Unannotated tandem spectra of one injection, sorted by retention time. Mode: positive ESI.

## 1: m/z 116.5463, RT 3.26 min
high (> 30 %): [114.043,107.541,114.548]
mid (10–30 %): [105.036]

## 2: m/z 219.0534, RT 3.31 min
high (> 30 %): [154.075,191.059,209.067]
mid (10–30 %): [115.005,207.052,189.047,151.027,169.049,105.039]
low (≤ 10 %): [153.076,163.081,192.056,152.031,167.139]

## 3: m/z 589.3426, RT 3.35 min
high (> 30 %): [133.086,177.112,89.059,586.300]
mid (10–30 %): [239.149,371.226,327.200,221.139,283.176,586.816,287.149,155.069,331.173,415.255]

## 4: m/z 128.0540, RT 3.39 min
high (> 30 %): [114.045,126.052]
mid (10–30 %): [115.045,98.030,107.035,115.007,98.999]
low (≤ 10 %): [114.132,105.042,125.845]

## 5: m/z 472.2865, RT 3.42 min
high (> 30 %): [133.085,89.061,177.112,337.103]
mid (10–30 %): [131.069,283.174,175.093,277.095,155.101,243.155,107.068,410.190,427.885,265.164]

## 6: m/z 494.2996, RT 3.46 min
high (> 30 %): [133.086,479.236,177.113,479.568,89.060,472.246]
mid (10–30 %): [471.904,473.914,477.565,492.250,321.125,480.247,477.897,474.250]

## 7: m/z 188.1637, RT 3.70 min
high (> 30 %): [188.165]
low (≤ 10 %): [152.952,134.949,131.964,127.111]

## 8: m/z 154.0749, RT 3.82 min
high (> 30 %): [154.075]
mid (10–30 %): [105.039]
low (≤ 10 %): [96.034,136.954,116.048,127.072,131.979,114.042,122.035,145.068,115.007,115.989,121.027,96.132]

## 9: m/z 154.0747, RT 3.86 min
high (> 30 %): [154.074,134.061,125.055]
mid (10–30 %): [117.023,121.026,109.070,91.055]
low (≤ 10 %): [147.069]

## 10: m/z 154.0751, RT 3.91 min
high (> 30 %): [154.074,121.030,96.035,133.018]
mid (10–30 %): [131.971,147.987,115.005]

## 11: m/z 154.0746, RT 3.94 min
high (> 30 %): [154.074]
low (≤ 10 %): [125.055,134.061,96.030,144.031,121.026,115.007,97.989,136.108,114.043,133.064,148.036,113.963]

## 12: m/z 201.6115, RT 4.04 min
high (> 30 %): [189.042,170.155,163.030,192.094,144.008]
mid (10–30 %): [87.034,146.027,172.163,152.142,145.014,153.143,181.041]
low (≤ 10 %): [184.994,154.156]

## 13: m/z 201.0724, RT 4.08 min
high (> 30 %): [201.074]
mid (10–30 %): [85.104,140.124,178.956]
low (≤ 10 %): [176.983,156.061,179.023,154.124]

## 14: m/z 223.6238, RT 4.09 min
high (> 30 %): [170.151,189.046,139.050,145.016,207.053,161.015,161.064,113.132,94.017,165.036,206.978]
mid (10–30 %): [205.005,114.954,159.968]

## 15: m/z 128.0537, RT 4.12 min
high (> 30 %): [114.045,105.037,88.077,112.967,115.044]
mid (10–30 %): [115.861,92.942]

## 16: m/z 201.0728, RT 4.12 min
high (> 30 %): [201.071]
mid (10–30 %): [191.058]
low (≤ 10 %): [153.953,159.969,174.989,176.978,184.973,197.008]

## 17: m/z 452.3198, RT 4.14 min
high (> 30 %): [170.154,452.321]
low (≤ 10 %): [171.158,176.124,268.915,157.083,415.470,321.875,273.925,429.159,251.087,177.117,221.014,433.227]

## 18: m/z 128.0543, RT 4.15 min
high (> 30 %): [105.039,115.004,114.045,87.027,96.034,99.083,126.052]
mid (10–30 %): [99.001]

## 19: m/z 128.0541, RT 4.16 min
high (> 30 %): [105.040,96.034]
mid (10–30 %): [114.046,126.054,115.004,108.993,106.037,96.053]

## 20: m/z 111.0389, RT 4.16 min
high (> 30 %): [88.022,91.026,87.006,96.007,84.084,79.017,74.975]

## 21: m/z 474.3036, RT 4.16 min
high (> 30 %): [474.300]
mid (10–30 %): [337.105,207.053,428.838,135.119,168.109,133.088,243.150,201.108,87.045,166.089,412.984,102.088,346.937]

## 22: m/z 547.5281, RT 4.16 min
high (> 30 %): [547.534]
mid (10–30 %): [479.399,177.116,261.018,507.543,447.153,460.263,479.890,545.673,415.201,469.838,117.090,157.088,412.411]

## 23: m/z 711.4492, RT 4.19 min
high (> 30 %): [711.448]
mid (10–30 %): [709.408,177.111,179.107,587.446]
low (≤ 10 %): [622.309,668.479,413.682,484.451,262.128,599.737,457.319,707.989,193.052]

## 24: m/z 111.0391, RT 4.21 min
high (> 30 %): [97.029,88.024,82.025,100.029]
mid (10–30 %): [109.048,98.962,77.007,87.007,92.984]

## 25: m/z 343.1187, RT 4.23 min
high (> 30 %): [343.117,307.143,308.146,227.032,191.058,209.023]
mid (10–30 %): [210.076,209.071,155.148,295.192,248.148,247.058,306.004,176.070]

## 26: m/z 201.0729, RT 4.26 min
high (> 30 %): [201.072]
low (≤ 10 %): [155.981,176.975,153.961,125.099,199.051]

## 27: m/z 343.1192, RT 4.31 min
high (> 30 %): [227.034,343.119,307.141,209.070,191.058,173.052]
mid (10–30 %): [308.151,79.018,317.128,228.029,146.064,194.126,302.054,325.314]

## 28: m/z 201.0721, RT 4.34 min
high (> 30 %): [201.072]
low (≤ 10 %): [176.990,110.966]

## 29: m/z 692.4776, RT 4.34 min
high (> 30 %): [692.480]
mid (10–30 %): [687.533,97.093,382.787,430.377]
low (≤ 10 %): [117.089,234.130,348.106,163.060,129.099,484.247,187.060,390.744,689.978]

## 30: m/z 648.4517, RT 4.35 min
high (> 30 %): [648.448,133.087]
mid (10–30 %): [555.923,103.078,511.254,493.930,290.351,454.899,212.127,578.180,161.119,214.930,346.114,221.135]

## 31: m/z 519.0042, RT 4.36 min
high (> 30 %): [507.496,498.499]
mid (10–30 %): [516.977,484.972,231.016,370.236,516.501,395.999,433.959,252.019,458.332,197.006,242.196,191.102]

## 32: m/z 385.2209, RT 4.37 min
high (> 30 %): [157.084]
mid (10–30 %): [383.239,382.728,350.216,215.053,327.202,382.954]
low (≤ 10 %): [276.142,304.950,263.166,233.039,119.071,193.058,287.135]

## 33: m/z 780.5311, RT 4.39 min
high (> 30 %): [780.536,157.084]
mid (10–30 %): [117.092,537.309,322.162,354.145,447.131,209.162,542.375,745.729]
low (≤ 10 %): [103.075,372.878,527.797,199.134]

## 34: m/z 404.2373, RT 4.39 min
high (> 30 %): [404.237,270.243,103.075,402.236]
mid (10–30 %): [260.165,274.872,271.250,182.104,368.881,350.878,341.217,136.913,250.084,246.138]

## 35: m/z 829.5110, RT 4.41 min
high (> 30 %): [829.512]
low (≤ 10 %): [825.958,827.962,454.336,826.579,193.082,355.817,811.589,825.552,431.246,727.426,599.153,659.802,431.095]

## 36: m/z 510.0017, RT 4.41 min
high (> 30 %): [507.502,321.922,473.922,205.144,498.491,502.282,245.940,455.474,383.707,394.172,266.951,350.967,373.185,206.993]

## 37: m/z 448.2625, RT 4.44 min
high (> 30 %): [448.267,103.077,117.090]
mid (10–30 %): [445.757,444.194,182.088,173.095,331.136,104.080,305.357,446.315,200.082,232.149,157.083]

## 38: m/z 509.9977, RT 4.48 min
high (> 30 %): [507.500,103.075,498.491]
mid (10–30 %): [451.489,147.102,498.996,191.132,153.873,302.226,334.869,157.089,392.980,333.055,442.322]

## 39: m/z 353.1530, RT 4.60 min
high (> 30 %): [353.157]
mid (10–30 %): [237.063]
low (≤ 10 %): [209.070,219.052,307.143,308.154,147.102,175.082,220.078,241.039,176.119,219.128,239.071,337.263]

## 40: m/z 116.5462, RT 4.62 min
high (> 30 %): [105.035]

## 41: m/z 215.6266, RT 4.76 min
high (> 30 %): [180.180,157.083,145.016,130.999,161.016,95.086,161.097,200.188]
mid (10–30 %): [181.196,209.069,181.038,198.959,157.030,198.179]

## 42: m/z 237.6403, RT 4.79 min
high (> 30 %): [219.053,209.070,198.182,173.045]
mid (10–30 %): [151.027,115.007,180.176,191.058,172.116,199.197,233.147,219.930,207.061,147.032]

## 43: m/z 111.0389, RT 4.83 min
high (> 30 %): [90.526,99.531,98.514]
mid (10–30 %): [108.534]

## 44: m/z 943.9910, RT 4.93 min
high (> 30 %): [943.992]
mid (10–30 %): [616.727,489.519,940.620,705.437]
low (≤ 10 %): [698.116,665.948,941.658,731.403,104.084,171.063,431.925,629.888,451.490]

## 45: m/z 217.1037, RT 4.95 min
high (> 30 %): [217.104]
mid (10–30 %): [157.079]
low (≤ 10 %): [208.932,154.026,157.013,209.069,173.085,207.048,199.099]

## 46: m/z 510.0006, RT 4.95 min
high (> 30 %): [507.497,498.490,508.378,507.336]
mid (10–30 %): [488.813,277.932,395.481,296.171,442.189,499.501,175.971,502.245,133.088,236.050]

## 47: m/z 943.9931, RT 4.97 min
high (> 30 %): [943.995]
low (≤ 10 %): [733.474,678.301,836.795,747.755,271.085,878.818,883.707,506.949,209.029,574.882,810.510,472.736,795.795]

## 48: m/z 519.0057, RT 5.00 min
high (> 30 %): [507.499,498.495,312.970,489.675,507.938,400.396,467.020,393.890,272.158,157.083,349.030,150.966,101.068,240.240]

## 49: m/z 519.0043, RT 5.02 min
high (> 30 %): [133.088,519.010,507.507,481.008,103.075,472.833,177.111,498.490,404.493]
mid (10–30 %): [483.292,497.960,227.807,500.490,190.111]

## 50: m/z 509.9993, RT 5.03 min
high (> 30 %): [507.498,103.077,508.387,133.086,498.499,177.113,173.114,308.205,191.133,221.136,451.483,498.986,309.214,147.101]

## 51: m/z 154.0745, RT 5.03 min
high (> 30 %): [121.045,122.032,149.983]
mid (10–30 %): [135.963]

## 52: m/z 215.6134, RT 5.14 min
high (> 30 %): [207.027,212.144,157.078,197.988,204.108]

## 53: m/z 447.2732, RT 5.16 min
high (> 30 %): [447.275,103.076]
mid (10–30 %): [226.217,87.081,131.104,157.084,402.819,205.142]
low (≤ 10 %): [89.060,223.155,219.057,345.173,377.881,263.186]

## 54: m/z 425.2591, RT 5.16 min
high (> 30 %): [425.262]
mid (10–30 %): [103.074,133.083,194.056,297.195,175.137,328.914,247.089,364.992,390.970,280.125,422.323,303.834,293.173]

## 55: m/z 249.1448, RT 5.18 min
high (> 30 %): [249.141]
mid (10–30 %): [218.120,177.088,232.920,136.083,227.972,247.081,233.155]
low (≤ 10 %): [237.099,105.049,187.094]

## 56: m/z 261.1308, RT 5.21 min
high (> 30 %): [261.131]
mid (10–30 %): [168.053,259.115]
low (≤ 10 %): [219.051,238.075,241.100,249.944,203.148,151.076,220.055]

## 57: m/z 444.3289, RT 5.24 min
high (> 30 %): [157.083,310.235]
mid (10–30 %): [311.236]
low (≤ 10 %): [158.086,376.891,310.330,224.116,310.183,159.092,417.198,363.200,441.915]

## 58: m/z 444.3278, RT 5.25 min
high (> 30 %): [310.232,157.083]
mid (10–30 %): [310.170,310.281,311.239,442.255,158.088,177.106]
low (≤ 10 %): [273.844,93.068,408.944,279.957,359.874,427.280]

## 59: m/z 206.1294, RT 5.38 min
high (> 30 %): [204.127,186.112,195.122,163.028]
mid (10–30 %): [145.016,173.109,170.962,100.005,119.001,188.985,100.988,194.853,181.042]
low (≤ 10 %): [203.888]

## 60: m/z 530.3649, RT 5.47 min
high (> 30 %): [530.365]
mid (10–30 %): [369.094,209.140,508.007,495.264,177.113,492.352,456.369,398.752,501.007,202.112,498.511,519.504]
low (≤ 10 %): [526.644]

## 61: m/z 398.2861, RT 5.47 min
high (> 30 %): [398.285]
mid (10–30 %): [136.923]
low (≤ 10 %): [117.091,359.135,149.020,282.165,89.062,114.055,297.197,312.168,326.814,396.207,190.969,261.185]

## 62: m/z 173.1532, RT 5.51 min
high (> 30 %): [75.047,109.105,81.073,109.061,85.944,156.958,103.071]
mid (10–30 %): [127.094]

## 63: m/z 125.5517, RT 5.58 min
high (> 30 %): [96.038,89.961,107.952]

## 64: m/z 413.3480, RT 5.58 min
high (> 30 %): [413.346]
mid (10–30 %): [186.122]
low (≤ 10 %): [354.308,396.320,337.110,140.080,146.110,144.096,277.080,391.136,313.199,101.096,395.230,347.699]

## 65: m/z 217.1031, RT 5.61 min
high (> 30 %): [217.104]
mid (10–30 %): [203.111,174.975]
low (≤ 10 %): [157.084,158.082]

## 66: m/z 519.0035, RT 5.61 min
high (> 30 %): [184.072,507.498,283.174,498.484]
mid (10–30 %): [177.109,191.128,145.084,395.995,483.297,161.114,408.168,133.078,253.181,517.268]

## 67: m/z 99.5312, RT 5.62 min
high (> 30 %): [88.022,97.028,80.021,79.016,80.995]

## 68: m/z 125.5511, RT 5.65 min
high (> 30 %): [88.930]
mid (10–30 %): [116.008]

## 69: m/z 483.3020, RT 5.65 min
high (> 30 %): [483.303,481.292]
mid (10–30 %): [338.914,480.524,103.076,396.927,464.883,219.158,463.260]
low (≤ 10 %): [85.027,291.162,351.865,462.022,290.194]

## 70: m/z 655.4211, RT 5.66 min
high (> 30 %): [117.091,103.076,147.100,133.085,89.060,653.386,161.122]
mid (10–30 %): [191.127,238.145,267.184,545.003,651.698,213.113,479.794]

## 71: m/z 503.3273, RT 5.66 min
high (> 30 %): [503.320,89.061,133.090,191.130,501.783,219.057,340.905,286.131,301.168]
mid (10–30 %): [164.922,369.869,199.130,386.884,360.868]

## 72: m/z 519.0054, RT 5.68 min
high (> 30 %): [507.493,184.072,498.495]
mid (10–30 %): [348.145,517.302,454.933,484.777,494.068,289.940,349.212,421.097,457.497,498.992,231.204]

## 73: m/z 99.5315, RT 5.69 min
high (> 30 %): [80.993]

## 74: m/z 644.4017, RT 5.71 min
high (> 30 %): [644.405]
mid (10–30 %): [641.920,103.075,642.429]
low (≤ 10 %): [462.274,641.401,311.130,175.130,233.069,546.785,444.857,642.173,191.123,323.223]

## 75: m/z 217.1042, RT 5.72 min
high (> 30 %): [217.103]
mid (10–30 %): [195.025,190.028]
low (≤ 10 %): [95.089,198.958,184.171,157.093,155.079,197.980,215.008]

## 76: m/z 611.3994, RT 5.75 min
high (> 30 %): [609.362]
mid (10–30 %): [117.091,147.101,90.063,375.855,609.416,133.078,263.236,438.033,87.047,103.073,207.065,533.079,578.389]

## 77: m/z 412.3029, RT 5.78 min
high (> 30 %): [412.302,277.134,395.293,273.138,132.110,151.077,233.069,161.115,154.936,211.087,314.854,301.142,388.726,261.102]

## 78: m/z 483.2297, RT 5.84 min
high (> 30 %): [483.228]
low (≤ 10 %): [209.071,287.188,173.047,117.090,261.173,191.126,403.260,367.134,191.056,347.122,481.256,311.259,253.819]

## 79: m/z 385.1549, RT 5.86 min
high (> 30 %): [367.146,385.158,287.187,305.202]
mid (10–30 %): [243.162,368.149]
low (≤ 10 %): [261.180,225.152,369.168,288.191,349.143,270.181,223.133,366.201]

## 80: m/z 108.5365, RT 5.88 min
high (> 30 %): [98.511,97.515]
mid (10–30 %): [90.528,99.530,88.025,100.031]
low (≤ 10 %): [98.731]

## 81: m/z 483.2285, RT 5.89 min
high (> 30 %): [483.226,347.225,157.086,289.021]
mid (10–30 %): [231.179,362.874,205.157,287.189,408.854,220.131,207.053,305.120,247.080,436.199]

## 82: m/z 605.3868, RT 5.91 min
high (> 30 %): [605.385]
low (≤ 10 %): [405.209,602.428,89.060,87.082,219.170,463.744,543.382,388.227,161.116,173.114,229.111,192.889,234.953]

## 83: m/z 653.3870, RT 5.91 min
high (> 30 %): [653.389,651.413,650.418]
low (≤ 10 %): [575.282,337.870,89.063,613.400,123.114,227.071,507.224,414.327,255.232,190.110,500.303]

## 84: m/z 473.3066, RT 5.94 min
high (> 30 %): [473.310,338.264,157.083]
mid (10–30 %): [339.264]
low (≤ 10 %): [158.083,313.176,430.287,454.807,338.884,143.095,121.106,218.972,452.786,337.871]

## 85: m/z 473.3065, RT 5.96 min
high (> 30 %): [473.308]
mid (10–30 %): [470.341,338.263,157.087,471.352]
low (≤ 10 %): [390.129,310.812,335.874,230.074,447.850,278.207,466.319,471.487,469.492]

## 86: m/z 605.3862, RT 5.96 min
high (> 30 %): [605.387]
low (≤ 10 %): [309.277,602.415,133.088,117.093,147.096,603.420,89.059,405.200,194.119,349.203,305.055,363.108,567.982]

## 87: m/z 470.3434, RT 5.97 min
high (> 30 %): [470.345]
low (≤ 10 %): [468.294,173.078,468.798,468.262,319.139,335.184,89.056,240.198,214.186,401.799,394.015,468.368,371.872]

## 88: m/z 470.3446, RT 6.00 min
high (> 30 %): [470.345]
low (≤ 10 %): [468.320,169.128,301.219,159.115,344.177,300.207,317.353,421.881,335.277,427.238,287.685,267.224,453.910]

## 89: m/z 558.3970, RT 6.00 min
high (> 30 %): [558.395]
low (≤ 10 %): [227.199,89.060,217.099,288.165,539.400,261.126,342.295,117.089,408.302,207.052,221.277,554.908,331.188]

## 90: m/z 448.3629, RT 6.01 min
high (> 30 %): [448.361,342.301,298.275,427.153,299.272,347.194]
mid (10–30 %): [388.325,430.350,239.179,343.298,387.330,328.192,176.124,249.099]

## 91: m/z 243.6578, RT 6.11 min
high (> 30 %): [236.237,231.151,233.065]
mid (10–30 %): [207.057,237.239,181.035,222.147,164.025,232.056,126.048,208.758,206.065,138.014,240.233]

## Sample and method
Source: Homo sapiens
MS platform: maXis
Study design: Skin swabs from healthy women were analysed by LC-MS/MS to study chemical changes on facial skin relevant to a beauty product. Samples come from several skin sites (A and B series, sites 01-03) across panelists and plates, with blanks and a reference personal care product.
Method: C18 reverse phase, ESI positive, maXis
Clinical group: healthy
Material: facial skin swab
Extract: ethanol-water 1:1
Study: Shiseido skin samples
Repository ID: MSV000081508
